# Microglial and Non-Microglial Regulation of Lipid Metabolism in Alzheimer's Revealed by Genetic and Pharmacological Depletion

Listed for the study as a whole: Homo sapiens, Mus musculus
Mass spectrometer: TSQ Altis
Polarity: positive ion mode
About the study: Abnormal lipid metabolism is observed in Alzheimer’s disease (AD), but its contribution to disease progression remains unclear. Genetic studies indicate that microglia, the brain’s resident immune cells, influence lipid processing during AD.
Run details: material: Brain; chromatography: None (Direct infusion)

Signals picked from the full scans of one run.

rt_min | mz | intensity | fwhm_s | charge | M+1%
6.43 | 968.1 | 1.8e5 | 8 | - | -
6.45 | 609.9 | 2.5e5 | 13 | - | -
6.45 | 618.8 | 2.3e5 | 7 | - | -
6.45 | 718.9 | 2.1e5 | 19 | - | -
6.46 | 873.0 | 2.5e5 | 13 | - | -
6.46 | 889.9 | 2.5e5 | 12 | - | -
6.46 | 957.9 | 2.3e5 | 11 | - | -
6.46 | 709.0 | 2.1e5 | 3 | - | -
6.46 | 918.1 | 1.7e5 | 8 | - | -
6.47 | 665.5 | 2.3e5 | 19 | - | -
6.47 | 630.1 | 2.3e5 | 16 | - | -
6.47 | 927.0 | 2.3e5 | 24 | - | -
6.47 | 961.1 | 2.2e5 | 10 | - | -
6.49 | 617.7 | 2.6e5 | 12 | - | -
6.50 | 882.7 | 2.5e5 | 13 | - | -
6.50 | 907.7 | 2.2e5 | 6 | - | -
6.51 | 622.6 | 2.5e5 | 18 | - | -
6.51 | 667.9 | 2.3e5 | 6 | - | -
6.51 | 983.9 | 1.9e5 | 10 | - | -
6.53 | 886.2 | 2.5e5 | 6 | - | -
6.53 | 901.1 | 2.2e5 | 11 | - | -
6.53 | 945.2 | 2.1e5 | 8 | - | -
6.53 | 884.9 | 2.0e5 | 14 | - | -
6.53 | 713.9 | 2.0e5 | 6 | - | -
6.54 | 977.7 | 2.6e5 | 58 | - | -
6.54 | 852.0 | 2.3e5 | 8 | - | -
6.55 | 677.0 | 2.7e5 | 14 | - | -
6.55 | 632.7 | 2.6e5 | 8 | - | -
6.55 | 704.0 | 2.5e5 | 19 | - | -
6.55 | 672.4 | 2.5e5 | 25 | - | -
6.55 | 673.4 | 2.3e5 | 36 | - | -
6.57 | 956.6 | 2.5e5 | 16 | - | -
6.58 | 876.2 | 2.4e5 | 9 | - | -
6.58 | 954.7 | 2.0e5 | 5 | - | -
6.59 | 627.8 | 2.5e5 | 7 | - | -
6.59 | 986.9 | 2.4e5 | 3 | - | -
6.59 | 612.0 | 2.4e5 | 26 | - | -
6.61 | 698.1 | 2.5e5 | 6 | - | -
6.62 | 874.9 | 2.4e5 | 6 | - | -
6.62 | 997.0 | 1.9e5 | 6 | - | -
